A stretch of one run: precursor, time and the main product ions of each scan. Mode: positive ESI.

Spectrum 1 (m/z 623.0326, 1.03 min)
**abundant** 540.007, 623.033, 477.990, 558.018
**less abundant** 475.995, 393.971, 455.989, 413.979, 415.973, 541.009, 331.954, 351.960
**low abundance** 457.984, 289.943

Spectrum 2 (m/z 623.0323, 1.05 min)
**abundant** 623.034, 540.008, 477.991
**less abundant** 558.018, 475.995, 393.971, 455.989, 413.977, 415.972, 541.009, 331.955, 351.959
**low abundance** 289.944, 457.986

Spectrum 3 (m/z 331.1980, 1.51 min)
**abundant** 187.144, 329.192
**less abundant** 231.133, 184.061, 183.110, 218.116, 329.156, 185.166, 124.036, 116.068, 275.105, 109.066, 147.059, 163.073

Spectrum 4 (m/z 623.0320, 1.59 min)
**abundant** 540.005, 623.032, 477.989
**less abundant** 558.016, 393.970, 475.995, 455.986, 413.977, 415.972, 541.009, 331.954, 351.960
**low abundance** 289.944, 373.964

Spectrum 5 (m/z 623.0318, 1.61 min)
**abundant** 540.006, 623.032, 477.990
**less abundant** 558.016, 393.971, 475.995, 455.987, 413.977, 415.974, 331.954, 541.008, 351.961
**low abundance** 289.944, 457.984

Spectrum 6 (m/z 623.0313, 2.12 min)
**abundant** 540.006, 623.031, 477.989, 558.017
**less abundant** 393.972, 455.987, 475.994, 413.977, 415.973, 541.011, 331.953, 351.959
**low abundance** 289.944, 457.983

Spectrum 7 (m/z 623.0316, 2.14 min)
**abundant** 540.005, 623.031, 477.990
**less abundant** 558.018, 475.993, 393.970, 455.987, 413.977, 415.973, 541.008, 331.954
**low abundance** 351.960, 457.984, 289.943

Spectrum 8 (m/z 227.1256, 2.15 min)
**abundant** 227.125
**less abundant** 119.086, 115.053, 225.102, 107.088, 130.076, 182.113
**low abundance** 105.072, 181.096, 145.069, 145.099, 109.067, 163.001, 140.111

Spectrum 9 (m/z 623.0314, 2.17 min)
**abundant** 623.032, 540.006, 477.989
**less abundant** 558.016, 393.970, 475.993, 455.988, 413.978, 415.973, 331.954, 541.009
**low abundance** 351.959, 289.944, 457.980

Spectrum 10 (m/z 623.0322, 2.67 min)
**abundant** 540.006, 623.032, 477.989, 558.018
**less abundant** 475.992, 393.970, 455.987, 415.972, 413.977, 331.953, 541.009, 289.943, 351.959
**low abundance** 457.982

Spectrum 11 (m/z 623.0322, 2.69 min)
**abundant** 623.031, 540.005, 477.989
**less abundant** 558.016, 393.971, 475.992, 455.988, 413.976, 415.972, 541.007, 331.954, 351.960
**low abundance** 289.944, 457.984

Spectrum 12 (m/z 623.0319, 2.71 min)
**abundant** 540.005, 623.031, 477.988
**less abundant** 558.016, 393.970, 475.992, 455.987, 415.973, 413.976, 541.008, 331.952
**low abundance** 351.959, 289.943, 457.982

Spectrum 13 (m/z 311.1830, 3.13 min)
**abundant** 311.183
**less abundant** 309.168, 145.101, 133.100, 293.132, 153.089, 173.094, 109.063, 309.137, 159.117, 119.085, 135.082, 131.086, 247.135

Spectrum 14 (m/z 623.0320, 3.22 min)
**abundant** 623.031, 540.005, 477.988
**less abundant** 558.017, 475.993, 393.969, 455.986, 415.973, 413.977, 541.009, 331.954
**low abundance** 351.960, 325.197, 289.943

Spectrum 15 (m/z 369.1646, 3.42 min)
**abundant** 222.112
**less abundant** 166.049, 180.066, 223.116, 204.102, 367.170, 367.207
**low abundance** 136.076, 215.142, 137.096, 119.085, 167.107, 175.110, 147.115

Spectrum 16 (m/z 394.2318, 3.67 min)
**abundant** 107.086, 147.078, 176.108, 133.100, 120.083, 189.163, 349.198, 147.120, 149.098, 121.101, 185.130, 163.111, 119.085, 140.107

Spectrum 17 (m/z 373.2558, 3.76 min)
**abundant** 373.256
**less abundant** 147.116, 107.085, 355.256, 109.099
**low abundance** 121.102, 137.097, 207.136, 119.086, 95.088, 149.130, 179.106, 131.087, 159.118

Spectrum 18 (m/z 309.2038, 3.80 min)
**abundant** 309.202
**low abundance** 291.189, 133.103, 135.083, 183.115, 147.117, 123.117, 145.098, 161.130, 144.092, 175.109, 189.122, 137.095, 171.121

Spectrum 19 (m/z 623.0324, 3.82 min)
**abundant** 540.005, 623.030, 477.989, 558.016
**less abundant** 475.993, 393.970, 455.987, 413.976, 415.972, 331.953, 541.008, 351.960
**low abundance** 289.943, 457.984

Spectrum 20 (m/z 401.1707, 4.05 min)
**abundant** 256.096
**less abundant** 238.087, 257.099
**low abundance** 212.106, 160.040, 152.033, 178.050, 337.269, 399.273, 134.059, 211.100, 164.032, 239.088

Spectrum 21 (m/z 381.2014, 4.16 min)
**abundant** 222.112
**less abundant** 166.049, 223.115, 204.101
**low abundance** 180.065, 154.048

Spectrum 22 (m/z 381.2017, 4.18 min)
**abundant** 222.112, 166.050
**less abundant** 180.064, 223.115, 204.102
**low abundance** 167.052, 136.074

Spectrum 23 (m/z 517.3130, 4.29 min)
**abundant** 517.307, 515.288, 107.084, 191.107, 190.051, 121.101, 147.116, 133.100, 159.116, 157.102, 187.113, 201.128, 499.267, 151.112

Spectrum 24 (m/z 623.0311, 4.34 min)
**abundant** 540.006, 623.031, 477.989, 558.016
**less abundant** 475.993, 393.970, 455.988, 415.973, 413.976, 331.955, 541.009, 351.960
**low abundance** 289.943, 478.989

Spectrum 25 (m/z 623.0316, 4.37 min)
**abundant** 540.005, 623.031, 477.989
**less abundant** 558.016, 475.993, 393.971, 455.986, 415.971, 541.009, 413.977, 331.953, 351.960
**low abundance** 457.981, 289.942

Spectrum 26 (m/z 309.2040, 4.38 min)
**abundant** 309.202
**less abundant** 95.085, 123.077, 145.103, 289.184, 147.115, 121.100, 149.097
**low abundance** 271.167, 151.115, 107.083, 105.070, 171.111, 121.064

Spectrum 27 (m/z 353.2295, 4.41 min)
**abundant** 353.229
**less abundant** 109.102, 121.061, 173.134, 107.084, 351.212, 121.100, 212.171, 95.086, 145.105, 149.132, 177.126, 135.115, 189.128

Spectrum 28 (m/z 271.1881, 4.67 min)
**abundant** 271.186
**less abundant** 159.117
**low abundance** 119.086, 143.084, 197.132, 133.103, 201.159, 181.089, 269.137, 223.102, 185.102, 121.103, 145.094, 205.083

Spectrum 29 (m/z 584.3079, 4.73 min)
**abundant** 288.181
**less abundant** 289.184, 270.171
**low abundance** 160.063, 584.305, 178.072, 271.174, 384.203

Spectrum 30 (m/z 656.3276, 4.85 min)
**abundant** 288.182
**less abundant** 656.326, 270.173, 160.064, 289.183
**low abundance** 271.173, 331.188, 367.246, 456.223, 157.101, 184.073, 349.193, 202.109, 107.085

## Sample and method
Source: Atta texana
Mass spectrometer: maXis
Material: fungus garden
Setting: fungus garden layer A
Extract: dichloromethane-methanol (2:1)
Method: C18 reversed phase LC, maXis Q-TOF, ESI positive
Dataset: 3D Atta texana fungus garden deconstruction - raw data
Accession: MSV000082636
